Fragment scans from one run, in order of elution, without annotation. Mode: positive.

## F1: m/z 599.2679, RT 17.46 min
MZ	Relative
177.1126	176
256.1644	137
301.1810	112
317.1658	999
318.1685	183
371.2169	128
415.2056	364
430.8031	142
525.2908	221
537.2969	293
538.3818	207
539.1205	129
539.4327	128
550.4282	115
551.2631	128
551.8009	135
555.2496	205
579.3569	139
580.5738	165
581.2136	215
581.4102	355
581.9877	117
583.1937	152
583.4286	120
595.8394	156
597.0170	472
597.3264	196
597.5031	211

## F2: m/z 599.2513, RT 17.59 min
MZ	Relative
257.2442	228
311.1765	191
317.1954	499
325.2101	180
329.2373	198
378.2579	174
414.8987	186
415.1963	306
430.9338	179
463.7198	257
467.1839	203
509.2747	186
511.1155	343
513.2869	404
514.6241	175
517.4382	236
531.0302	204
537.5277	213
551.6345	309
552.3832	345
553.3233	244
555.2311	767
562.6519	235
580.4371	250
581.3565	534
583.3590	489
588.5844	208
597.0590	999

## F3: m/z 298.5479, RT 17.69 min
MZ	Relative
123.1471	133
127.1469	167
133.0541	306
196.8302	42
209.9917	87
237.9586	107
251.1784	333
255.2096	999
257.7695	86
262.2091	256
268.3018	232
280.2077	86
280.8027	212
296.9888	70

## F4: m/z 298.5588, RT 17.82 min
MZ	Relative
113.0220	728
130.1457	215
132.9886	165
137.1156	528
158.0842	291
161.9905	445
167.0836	163
184.1135	281
199.0819	841
210.9594	282
214.0863	964
216.9280	366
226.2094	999
226.9886	230
250.9279	739
253.1780	321
254.2534	220
256.8968	577
261.9894	321
263.0220	840
269.2079	952
275.0543	743
275.7719	419

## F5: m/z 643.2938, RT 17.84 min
MZ	Relative
284.2794	528
347.0833	432
395.9310	383
415.1917	797
459.2256	799
467.2026	380
469.8031	401
485.3002	461
556.4764	525
567.5382	372
577.2607	428
577.6123	541
581.2695	761
583.3785	400
596.4655	618
598.2303	430
599.2503	978
603.1898	374
605.8674	415
617.6221	398
621.1672	443
623.4526	999
623.6552	515
624.5239	867
625.0904	450
625.2967	551
626.4207	985
641.2141	740

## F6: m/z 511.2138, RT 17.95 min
MZ	Relative
228.9730	412
283.1593	413
293.2693	177
327.1663	999
343.1201	150
421.2023	144
424.3237	201
431.2022	509
431.7392	233
433.2693	346
451.1293	143
464.1345	154
465.2946	453
468.2002	154
469.1131	345
471.0729	242
486.3658	146
488.3234	190
491.1034	170
491.6797	242
492.4081	248
492.9875	182
493.2996	263
494.3658	315
494.9021	216
495.2739	594
501.2406	142
509.3643	141

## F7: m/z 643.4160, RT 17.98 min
MZ	Relative
339.2299	368
393.2150	364
443.2127	530
459.2437	401
488.4300	336
534.6158	418
537.0941	727
557.1606	444
560.4507	339
564.8344	370
581.2668	505
583.8345	551
597.6321	427
599.3719	479
601.2670	542
607.4936	362
608.4479	896
616.5181	361
619.5405	366
620.7675	328
623.4229	837
624.0685	710
624.4378	999
624.8541	535
625.2327	470
626.4993	528
633.2339	351
635.3053	485

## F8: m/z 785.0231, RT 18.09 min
MZ	Relative
472.1330	467
478.3342	376
504.4789	480
599.4526	999
600.5416	950
613.6510	472
618.7121	435
627.8345	550
642.0920	493
676.6495	410
682.1299	504
693.8343	396
699.4495	477
703.8713	434
706.3344	422
736.5504	452
739.8518	447
746.5498	397
747.5526	481
747.7611	588
749.4684	493
752.7420	383
756.2538	385
764.2989	461
764.5125	491
765.4482	979
767.4016	736
783.5195	720

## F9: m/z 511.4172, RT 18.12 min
MZ	Relative
209.0185	235
271.0541	324
283.1355	174
327.1858	241
328.2328	199
371.2369	180
381.0536	168
398.9909	175
415.4311	254
426.2732	209
431.1382	734
432.2175	226
433.0774	267
441.8354	237
463.3356	216
469.2342	317
480.6780	189
488.9037	360
489.1947	235
490.0529	267
490.9189	208
492.1881	199
492.4832	244
493.5401	220
494.2320	204
495.3349	999
496.8873	181
508.5534	205

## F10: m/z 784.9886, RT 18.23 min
MZ	Relative
399.1155	357
467.6955	419
504.3530	483
568.2095	371
599.3308	494
599.6370	334
615.7014	405
659.0817	385
683.6819	404
703.4249	688
705.3285	438
720.8970	336
724.4472	625
726.5262	659
729.8685	375
737.7593	586
738.5353	888
742.4344	485
742.8326	452
743.2786	443
754.8249	401
761.3355	400
764.3947	377
765.2325	999
765.8251	350
766.4255	398
766.6811	349
767.5947	366

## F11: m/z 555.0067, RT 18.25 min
MZ	Relative
222.0645	122
234.1782	109
298.2695	107
310.2372	123
310.9593	93
425.1487	167
457.1173	88
467.0855	135
473.2511	226
494.0574	104
495.0940	137
505.1867	169
507.3441	204
508.8611	112
512.2345	168
513.0815	86
514.6238	87
518.5582	159
520.2335	97
529.3348	96
533.2267	114
534.4750	121
536.4498	999
536.7599	197
537.4003	289
538.4625	169
539.1453	145
547.6272	100

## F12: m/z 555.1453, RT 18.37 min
MZ	Relative
161.0217	276
259.1699	406
299.3122	390
371.1545	338
455.2197	494
455.7589	334
456.0973	356
475.4657	277
476.2341	304
493.2240	421
495.8437	280
508.7548	677
511.2768	672
517.0573	372
524.9597	344
533.5106	331
534.8464	285
535.2174	377
535.6080	516
536.1016	556
536.3796	479
536.6165	999
537.2390	408
537.5868	651
542.1791	441
551.3712	354
552.6743	636
553.2486	526

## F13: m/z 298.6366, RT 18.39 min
MZ	Relative
100.0247	373
113.1156	755
133.0525	239
157.9906	827
169.9593	463
198.1218	746
199.8615	532
206.9594	392
215.9914	245
217.0532	326
239.0217	323
241.3033	211
252.8096	330
252.9629	207
254.9005	205
257.1157	254
259.1033	649
263.1709	999
273.8659	267
276.8192	334
279.0838	288
280.1482	755
280.8345	277
281.0799	453
282.0840	326
285.1995	296
285.7403	337
290.0842	679

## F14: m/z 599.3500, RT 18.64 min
MZ	Relative
177.1469	345
331.1781	388
334.1030	418
477.1164	331
493.1013	529
496.8263	554
500.0545	737
508.1780	385
522.7477	388
524.2407	412
536.7632	513
538.1836	802
541.3318	332
551.6431	618
552.1169	432
555.1783	999
555.4217	369
556.9324	957
564.1569	364
566.5638	878
571.9465	382
574.1690	386
575.9594	352
576.3788	337
580.8317	588
582.2440	343
585.2406	329
588.7142	483

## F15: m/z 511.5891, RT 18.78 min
MZ	Relative
199.1155	472
268.0771	511
340.3700	639
388.7406	511
421.1462	642
425.3308	444
449.0740	500
450.8425	485
452.9534	551
467.2020	671
483.6597	466
484.5269	433
486.0103	618
487.5367	647
489.7405	470
490.2632	887
491.3630	905
491.8449	480
492.6743	519
493.0380	692
493.7986	418
494.2981	842
495.3498	999
495.8405	579
500.5974	410
504.2090	436
505.8604	416
506.1867	418

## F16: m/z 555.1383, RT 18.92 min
MZ	Relative
379.2888	431
405.9935	473
428.5157	568
455.2154	999
463.2105	420
463.7095	454
477.4911	641
488.0883	477
493.2689	491
497.1257	418
498.2534	420
508.2075	429
508.5930	563
509.6558	643
511.2997	988
512.0502	434
513.7102	533
514.5772	590
518.3358	455
523.0505	569
523.9204	554
526.2989	446
528.0690	411
534.9285	524
535.6814	527
536.0658	675
536.2913	719
546.3818	516

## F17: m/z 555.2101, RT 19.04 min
MZ	Relative
259.1782	391
334.8638	115
447.0532	155
467.2721	572
467.7700	134
473.7405	129
480.2400	154
488.8661	996
499.5650	232
503.8043	171
510.0316	999
510.9008	509
511.2488	120
519.3545	41
525.2408	269
528.8025	174
530.8655	250
532.5232	236
534.1121	42
534.6155	34
535.6475	291
536.9958	452
537.5535	257
538.4319	925
539.0486	69
552.7409	272

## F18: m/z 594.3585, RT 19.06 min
MZ	Relative
177.0845	31
296.0219	39
296.3681	43
337.2402	31
355.0325	28
383.2229	46
386.2411	76
489.3040	21
495.1786	62
496.5536	81
510.4598	24
511.3356	22
514.5217	20
521.1652	32
556.9003	33
562.9283	69
566.5212	23
569.0540	49
572.6785	67
573.9918	21
574.9545	105
575.9296	54
577.2201	999
577.7389	126
578.1902	122
580.3032	24
584.1472	36
586.1202	44

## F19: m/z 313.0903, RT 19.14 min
MZ	Relative
106.0773	162
109.0796	242
125.0219	215
135.0219	112
137.1157	119
138.1158	164
172.9595	245
187.1154	148
189.1154	103
191.0939	109
195.1468	94
197.1242	138
221.1469	116
223.2086	103
227.0337	260
228.1151	154
239.0006	304
239.1590	95
253.1356	999
257.1803	279
266.9171	397
267.1227	301
278.0533	213
286.3195	195
293.0218	107
293.9279	193
295.8342	172
300.8658	96

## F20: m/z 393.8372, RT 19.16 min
MZ	Relative
158.0218	76
183.2091	91
199.1120	90
222.1465	110
223.1158	121
229.0739	79
241.0724	73
249.1277	82
251.0409	116
253.2648	124
265.1165	74
266.1078	122
267.1110	153
268.1440	999
269.1464	504
270.2584	166
276.8387	144
293.1154	76
308.1237	119
309.1953	188
310.2095	94
333.2258	127
335.2347	135
349.4294	78
353.3986	85
371.0855	71
376.2887	143
377.4142	81

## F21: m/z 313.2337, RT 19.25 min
MZ	Relative
103.0266	685
109.0829	369
119.1154	375
137.1463	274
139.0534	259
145.0217	369
150.9913	500
165.0845	365
176.8823	259
195.0541	309
221.1463	302
223.0218	410
227.2092	166
228.0535	347
235.1147	153
248.7727	380
251.0846	475
253.1788	390
257.2977	738
267.1353	678
284.0527	415
292.7727	999
295.1964	231
296.2503	290
308.7732	693
309.6781	449
310.3556	186
310.7425	130

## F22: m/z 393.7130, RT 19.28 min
MZ	Relative
134.0381	91
147.0675	83
168.9906	56
175.0976	59
189.0534	61
201.0218	62
209.2395	61
211.1114	109
246.0531	66
251.1325	71
251.9594	77
253.1788	55
266.0520	95
267.1342	120
268.1337	999
269.1199	121
270.0438	145
293.2414	81
325.0856	126
333.0848	87
335.3146	330
344.0543	71
367.9666	121
376.0887	58
376.3286	97
377.2742	152
377.6515	61
386.7097	61

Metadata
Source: Fungi
Acquired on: amaZon X
Preparation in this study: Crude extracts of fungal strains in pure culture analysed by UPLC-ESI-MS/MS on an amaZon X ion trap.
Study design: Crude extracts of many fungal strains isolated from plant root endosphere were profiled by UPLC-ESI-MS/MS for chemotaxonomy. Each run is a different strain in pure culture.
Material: crude extract of pure fungal culture
Method: UPLC-ESI-MS/MS, amaZon X
Setting: root endosphere isolate
Data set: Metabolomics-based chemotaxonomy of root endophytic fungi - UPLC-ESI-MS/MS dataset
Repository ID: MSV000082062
